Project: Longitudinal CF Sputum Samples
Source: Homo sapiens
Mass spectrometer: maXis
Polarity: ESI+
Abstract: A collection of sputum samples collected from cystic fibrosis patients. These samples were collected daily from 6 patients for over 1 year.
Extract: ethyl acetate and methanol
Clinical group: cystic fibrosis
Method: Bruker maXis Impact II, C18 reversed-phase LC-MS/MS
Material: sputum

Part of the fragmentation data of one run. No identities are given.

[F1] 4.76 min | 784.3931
strong (>30%): 120.0779 166.0878 187.0710 207.1112 219.0928 235.1048 276.1191 286.1406 347.1591 460.2339 490.2392 542.2671 563.2487 592.2961 616.3165 624.8173 625.3239 625.8126 636.3747 638.3474 643.3696 646.8411 657.3434 678.3700 683.2975 700.8814 701.3701 727.3696 730.8747 738.7548 739.8614 740.3619 746.3719 775.8868 782.0757 782.5023

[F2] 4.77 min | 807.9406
strong (>30%): 229.1546
medium (5-30%): 157.1411 204.0829 230.1593 282.1743 328.2166 504.2751 550.6899 585.8228 603.3123 644.3288 644.8282 679.8708 680.3721 680.8608 692.4143 693.8702 694.3935 694.8701 695.3807 717.6257 735.0629 749.4202 762.3480 799.1380 802.1110 804.4209 805.4647 805.8850 806.3893 807.9478
weak (<5%): 187.1378 392.1943 491.9099 554.8141 740.9543

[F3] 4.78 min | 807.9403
strong (>30%): 229.1527
medium (5-30%): 120.0815 200.1386 202.1290 230.1537 242.2260 320.1361 471.2994 542.7731 569.4097 597.7844 639.3234 644.3319 644.8343 674.5604 693.8743 694.8730 711.8758 786.2120 799.7780 805.3836
weak (<5%): 395.7202 399.2652 441.7677 481.2274 491.2044 507.2837 587.2812 620.3397 640.7861 694.3640 717.3270 729.6288 730.1348 730.2750 748.3377

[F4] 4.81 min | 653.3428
strong (>30%): 243.1324 372.1620 442.2672 458.2460 472.2553 509.2792 543.3383 571.3253
medium (5-30%): 195.1158 201.1270 212.1069 216.1225 229.1532 230.0739 298.1725 325.1916 326.1885 327.2454 358.2118 359.1807 360.1763 424.2549 425.2326 427.1523 428.2541 444.2564 454.2598 460.2887 523.6545 530.6729 555.3393 572.3232 581.3438 622.3556 623.3564 651.3320

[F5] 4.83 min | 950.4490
strong (>30%): 950.4478
medium (5-30%): 145.0493 169.0964 177.0896 218.0858 219.1414 229.1570 238.0413 302.1853 340.1910 345.1387 537.2949 584.7769 605.6025 658.7382 677.8300 704.3162 738.9218 773.1922 786.1631 803.8983 818.3561 828.7651 832.3964 838.2622 861.6277 867.0364 876.9440 878.9766 898.4510 898.9243 921.3902 942.4339 948.0663 948.3752 948.4357

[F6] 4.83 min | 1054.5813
strong (>30%): 760.4224 923.4880 1054.5784
medium (5-30%): 355.2321 406.2017 419.2237 490.3018 518.2983 519.3066 537.2839 631.3748 632.3820 636.3729 647.3431 661.3584 689.3854 707.4050 761.4250 762.4323 810.4068 895.4904 924.4855
weak (<5%): 349.1917 413.2380 424.2119 447.2814 491.3110 538.2982 662.3701 690.4055 715.4075 778.4208 811.3986 824.4664 923.6919 925.4899

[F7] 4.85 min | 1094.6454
strong (>30%): 1094.6455
medium (5-30%): 229.1520 496.3193 656.3603 666.4101 866.4991 867.5007
weak (<5%): 169.0924 234.1009 245.1936 439.2909 563.3529 571.3463 573.2913 581.3279 599.3367 604.2700 610.4027 628.3688 693.8114 727.4469 733.4550 781.4354 782.2418 833.1193 883.8553 905.6864 908.4193 909.4363 942.1578 998.4648 1012.8913 1086.5656 1090.6346 1091.9067 1092.5388

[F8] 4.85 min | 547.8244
strong (>30%): 229.1547
medium (5-30%): 86.0881 87.0400 101.0684 123.0457 133.0841 159.0896 173.1310 183.1526 184.1544 189.0856 226.0797 230.1597 269.1863 273.1768 285.9678 286.1443 340.2272 353.2162 373.1606 378.6715 389.9308 399.6796 409.1961 411.7020 422.2366 450.2733 468.2660 490.2226 525.2493 533.7634 536.2942 543.2964 545.3459
weak (<5%): 300.1748 400.1793

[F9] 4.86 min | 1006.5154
strong (>30%): 1006.5132
medium (5-30%): 166.1004 201.0794 229.1200 261.1372 279.1709 370.2505 419.2328 638.3149 643.2292 662.3076 688.3422 694.3528 727.3855 753.3002 757.3101 798.3083 823.8193 823.9940 847.2547 858.3721 860.9037 866.9161 868.4443 890.3156 900.4826 909.4839 923.4874 923.5349 940.9476 943.1786 943.9822 950.8430 957.4369 1003.5115 1004.4900

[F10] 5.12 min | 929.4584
strong (>30%): 929.4555
medium (5-30%): 132.0983 187.1046 320.1423 337.2809 345.2008 373.1962 408.1094 417.2566 422.7189 565.3362 567.3104 582.3096 588.9834 598.6931 619.2437 739.6733 764.3063 813.6892 827.3968 861.1316 866.3190 880.2068 903.5441 906.4772 907.4744 917.4589 919.9502 925.8161 925.9803 927.7065 927.9553
weak (<5%): 336.1595 428.2240 704.4626 903.8201

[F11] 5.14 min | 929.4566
strong (>30%): 929.4550
medium (5-30%): 136.0747 201.0974 201.1266 281.1556 295.1894 328.2104 373.1931 418.2429 428.2668 447.1707 504.2315 556.0337 565.3176 608.8253 621.3017 671.1439 722.1401 743.3789 753.4301 786.4325 836.4629 839.2352 846.9545 878.2080 881.0958 892.4868 893.4415 900.7712 904.4324 921.2521 923.2292 926.4913 926.9913 927.4764 927.7056

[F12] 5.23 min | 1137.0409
strong (>30%): 1137.0443
medium (5-30%): 188.1111 215.0491 273.1096 280.1453 297.1235 339.1143 350.1238 353.1260 382.0745 618.2492 657.3305 677.7194 697.3360 706.2927 707.3221 803.9821 833.4277 901.8535 921.8567 932.8308 934.4715 940.1971 949.9717 956.5945 966.2132 983.1343 1005.3171 1014.4551 1037.1143 1111.0891 1113.3905 1127.5302 1127.9630 1132.5604 1134.6846

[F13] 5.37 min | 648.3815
strong (>30%): 229.1549
medium (5-30%): 200.1424 202.0778 217.1425 230.1620 287.1084 287.1708 315.1671 342.2389 428.2472 470.2592 485.2713 598.3567 599.3591 640.3773 646.3400
weak (<5%): 486.2717 586.3406 595.3392 645.0963

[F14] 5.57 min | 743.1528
strong (>30%): 184.0724
medium (5-30%): 104.1072 120.0609 130.0453 134.0582 185.0779 206.0123 230.1167 270.1467 280.1259 300.1682 359.1645 429.1646 451.0111 456.7411 464.3349 471.2065 504.2948 537.6506 574.6948 601.5186 605.5400 606.5604 607.0052 635.3229 646.3911 658.0388 658.8939 663.3940 697.6857 719.8803 736.1652 738.6154 740.8516

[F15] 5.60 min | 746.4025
strong (>30%): 184.0717 605.5465 744.5916
medium (5-30%): 120.0790 121.0665 184.1000 185.0777 189.0854 242.1510 284.1925 292.1288 308.2839 331.1845 359.1866 449.0172 479.2752 558.2568 577.3084 590.9316 604.5458 606.5530 623.3478 627.3408 641.0157 646.8057 658.3575 668.3427 671.7091 687.7952 690.3917 720.4031 721.8694 742.6428 743.6566 744.1876 744.6582

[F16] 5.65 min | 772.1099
strong (>30%): 184.0712 770.5967
medium (5-30%): 86.0960 130.0984 133.1078 171.1110 216.0979 228.1334 246.1431 247.1456 271.0838 274.0948 335.1412 359.2216 387.1889 445.2195 455.7745 464.2780 468.3058 514.2574 515.2440 584.8035 637.3438 663.3964 686.4301 693.8812 719.5875 722.7513 723.7324 751.4338 761.4163 761.9169 766.1244 766.4371 769.4194 772.1104

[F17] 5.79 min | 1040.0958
strong (>30%): 229.1530
medium (5-30%): 215.1372 217.1126 232.1572 329.1902 342.2460 348.2189 371.2308 533.3020 564.2495 585.3216 670.3402 744.7849 823.1152 828.4533 838.3231 855.4954 858.4090 859.3455 870.4623 871.4619 883.0220 905.0084 917.8006 926.0120 927.5044 936.3668 998.0870 1022.0656 1030.6060 1032.2015 1032.2485 1034.0229 1037.5878 1038.3845 1040.1049

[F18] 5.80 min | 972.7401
strong (>30%): 264.2697 630.6185 631.6157
medium (5-30%): 86.1025 110.0673 173.0430 242.1510 250.1194 301.1136 317.1857 323.2561 425.2025 460.6689 511.2705 543.7994 590.0199 601.5992 602.6025 608.6852 612.6154 613.6218 614.6259 628.6046 632.6373 672.8188 730.9377 755.9251 774.9077 800.7809 801.3679 814.4297 872.8469 898.5257 905.5737 954.7270 955.7802

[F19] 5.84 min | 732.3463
strong (>30%): 184.0718 339.2897
medium (5-30%): 104.0516 166.0861 185.0755 199.1829 205.1075 209.0793 215.0822 233.1008 269.1122 270.1186 328.1848 340.2929 341.2951 362.1361 425.2270 475.2267 512.2487 539.2419 548.2261 589.5519 590.5580 591.5753 604.7785 605.2705 605.7795 623.2207 659.3153 660.3210 661.3054 676.9802 718.8302 730.0671

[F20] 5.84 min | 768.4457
strong (>30%): 184.0736
medium (5-30%): 86.1196 167.1059 233.1163 338.2680 376.2116 378.2008 393.2189 393.2906 507.3001 508.3643 516.2800 530.7876 535.7370 548.3066 618.1839 619.3939 628.5311 645.3231 649.8860 650.3856 650.8232 662.4086 673.3730 684.8939 685.3676 690.8930 722.4133 724.4164 734.0104 740.7517 744.4916 748.1567 761.9040 766.6666 768.4406

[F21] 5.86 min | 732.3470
strong (>30%): 184.0727 339.2913 512.2438 659.3098
medium (5-30%): 86.0970 104.0539 136.0733 185.0742 227.1741 229.1195 231.0998 233.0933 269.1120 270.1192 340.2917 342.2026 379.6908 425.2204 473.2370 475.2181 483.7180 493.7515 494.2512 513.2422 530.2664 548.2316 550.2833 589.5542 604.2694 604.7657 660.3172 661.3126 690.3810 698.0085 705.3118 718.3817

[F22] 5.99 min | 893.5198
strong (>30%): 229.1546
medium (5-30%): 86.0951 195.1119 207.1157 230.1606 287.1468 315.1665 342.2393 398.2390 428.2508 499.2890 501.0602 505.2839 569.7514 573.2657 585.3077 586.3290 605.5444 629.5480 630.5608 631.5542 633.5649 653.8754 698.3839 716.3810 720.3351 735.9279 737.4347 765.3124 768.4006 773.4283 784.8569 788.7913 792.4252 792.9319 868.5137

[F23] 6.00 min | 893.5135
strong (>30%): 229.1545
medium (5-30%): 201.1269 226.0754 230.1540 342.2415 428.2479 501.3032 562.3652 583.3461 585.3229 604.7774 629.5507 630.5573 631.5527 635.8765 640.3772 712.4319 735.3975 737.4221 754.9207 768.4187 785.4296 792.4197 810.2828 811.4758 817.2111 849.4763 868.5143 869.5212 893.5232
weak (<5%): 181.0818 299.1837 628.3417 692.8665 735.8876 891.8571

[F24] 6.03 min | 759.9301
strong (>30%): 168.0663 184.0732 204.0858 274.0911 292.1028 366.1400 520.5099 521.5104
medium (5-30%): 120.0772 138.0567 185.0819 186.0743 215.0526 256.0881 264.2659 275.0943 293.1038 334.1508 337.2692 339.2880 340.2881 367.1422 367.3249 368.1460 420.3368 422.3257 474.7786 502.4939 567.3380 617.5879 619.6023 657.2461 658.2476 683.5618 756.4221 756.5888

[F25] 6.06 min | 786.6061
strong (>30%): 184.0736 437.1941 603.5297 605.5490 786.6011
medium (5-30%): 136.0756 339.2829 352.2838 415.2064 438.1932 453.1663 604.5338 606.5596 641.5753 782.5653
weak (<5%): 195.1200 313.2708 337.2759 369.1949 508.2996 526.3046 606.6021 643.6124 782.9312

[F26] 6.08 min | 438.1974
strong (>30%): 438.1967
medium (5-30%): 101.0607 245.0379 297.1325 303.1170 416.1648
weak (<5%): 123.0553 124.9954 169.0949 171.1086 199.9319 207.0655 209.0805 248.0674 249.9976 251.0919 259.0914 286.9689 295.1097 310.1488 321.2094 325.0616 383.1337

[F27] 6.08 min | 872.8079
strong (>30%): 462.3427
medium (5-30%): 187.1422 189.0693 264.2672 282.2793 300.2835 306.1471 343.1974 437.1924 438.2005 444.3268 453.1632 454.1679 455.1698 457.1975 459.2214 463.3463 722.4014 833.7775
weak (<5%): 215.1390 457.2335 771.4475

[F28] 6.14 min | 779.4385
strong (>30%): 184.0718 367.1714 389.3066 415.2103 437.1947 438.1977
medium (5-30%): 119.0852 234.1108 245.1289 274.0961 281.1311 346.1774 361.2813 362.2752 363.1855 363.2903 365.1543 390.3140 416.2092 439.1967 512.3079 582.3508 591.5866 592.5851 624.3578 633.3585 633.8563 634.8574 637.5550 637.8641 639.3868 639.5586 640.5789 641.5834 699.3738 776.3092

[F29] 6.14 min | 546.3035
strong (>30%): 119.0847 135.0810 184.0698
medium (5-30%): 86.0979 92.0567 104.0661 104.1099 107.0842 116.9901 120.0885 124.9987 132.1028 136.0844 162.1359 166.0356 181.1225 185.0115 185.0766 200.9595 201.9663 215.1615 245.1329 256.1486 275.1494 277.0384 281.1395 339.2195 341.3076 359.0431 394.1359 437.1930 443.2215 453.2102 489.1361 500.2274 511.1109

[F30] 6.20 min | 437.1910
strong (>30%): 437.1906
medium (5-30%): 95.0838 111.0832 123.0796 138.0661 145.0481 154.9371 163.0782 195.0860 265.1382 303.1229 313.0297 335.0770 376.6937
weak (<5%): 84.0421 108.0773 112.0500 119.0834 139.0364 139.1138 161.0976 184.0720 223.0920 233.1112 244.0912 248.2464 249.1760 274.0410 311.1813 319.1886 320.9757 328.2179 335.1443 336.9110 365.1871 421.8372

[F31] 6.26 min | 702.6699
strong (>30%): 184.0728
medium (5-30%): 339.2859
weak (<5%): 185.0742 337.2680

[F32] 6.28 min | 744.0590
strong (>30%): 184.0733 605.5492
medium (5-30%): 161.0893 249.1573 277.1535 332.1576 603.5330 606.5521
weak (<5%): 185.0759 308.2941

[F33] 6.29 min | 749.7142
strong (>30%): 184.0732 249.1588 277.1540 361.2729 605.5472 606.5528 746.6014
medium (5-30%): 136.0762 185.0789 186.0748 242.1529 250.1655 278.1572 339.2865 348.1893 362.2745 364.2570 387.2887 390.2732 392.2855 437.1893 607.5540 609.5319 611.5339 746.4993 747.6096 749.7083
weak (<5%): 203.1039 270.1300 355.2345 365.2711 388.2852 456.7560 482.2617 558.3228 745.5977

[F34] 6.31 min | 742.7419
strong (>30%): 184.0733
medium (5-30%): 601.5132 603.5411 605.5500

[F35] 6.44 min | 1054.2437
strong (>30%): 358.1725
medium (5-30%): 101.0715 193.0791 204.0959 217.1200 245.1811 292.1018 314.2567 337.2743 366.1517 378.1609 397.1856 471.2564 478.2900 501.2851 522.3403 544.3786 549.5392 567.5803 568.5703 603.5328 605.5305 630.5603 645.3023 703.5861 752.5535 790.5888 810.6655 811.6565 850.0029 894.1660 920.4573 968.3088 991.1841 1003.1505 1011.2396

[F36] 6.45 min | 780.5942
strong (>30%): 184.0713 337.2715 389.3018
medium (5-30%): 97.1036 129.0571 132.0987 135.1189 143.0774 164.0110 185.0752 191.1793 193.0786 262.1295 292.0965 300.1234 300.1685 316.1735 329.1339 335.2206 339.2931 363.2845 365.0982 366.1409 370.2445 390.3013 392.2881 437.2030 439.3873 447.1356 469.1027 472.9071 542.3213 566.2962 592.5751 633.3667 778.1071

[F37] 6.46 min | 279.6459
strong (>30%): 125.0008 133.0965 136.9299 181.0244 184.0710 192.9617 240.0994
medium (5-30%): 86.0951 100.9786 104.1084 109.0599 121.1031 131.0031 147.0804 151.0121 154.9409 158.0180 162.9496 163.9954 164.0822 166.0614 172.9533 185.0841 189.0472 190.9599 193.9259 196.0720 204.0512 207.0577 219.0560 221.1153 238.1476 241.1010 246.9856 257.0988 262.9311

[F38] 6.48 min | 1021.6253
strong (>30%): 184.0724 520.3389
medium (5-30%): 361.2736 366.1370 502.2904 521.3462 522.3494 524.2735
weak (<5%): 542.3185 543.3192 657.2608

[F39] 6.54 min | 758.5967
strong (>30%): 184.0732 274.0920
medium (5-30%): 138.0559 167.0312 168.0678 186.0784 204.0855 264.2682 265.2662 292.1016 339.2888 366.1385 520.5056
weak (<5%): 179.0375 185.0792 340.2917 502.4970

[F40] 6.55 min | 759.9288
strong (>30%): 184.0735 274.0898 366.1398
medium (5-30%): 138.0540 168.0638 185.0747 186.0747 204.0848 264.2679 275.0929 292.1036 293.1048 339.2885 367.1411 420.3230 520.5083 521.5071 577.5173 619.5855 620.6006
weak (<5%): 126.0540 179.0310 337.2719 502.4950 503.4983 618.5917 683.5565
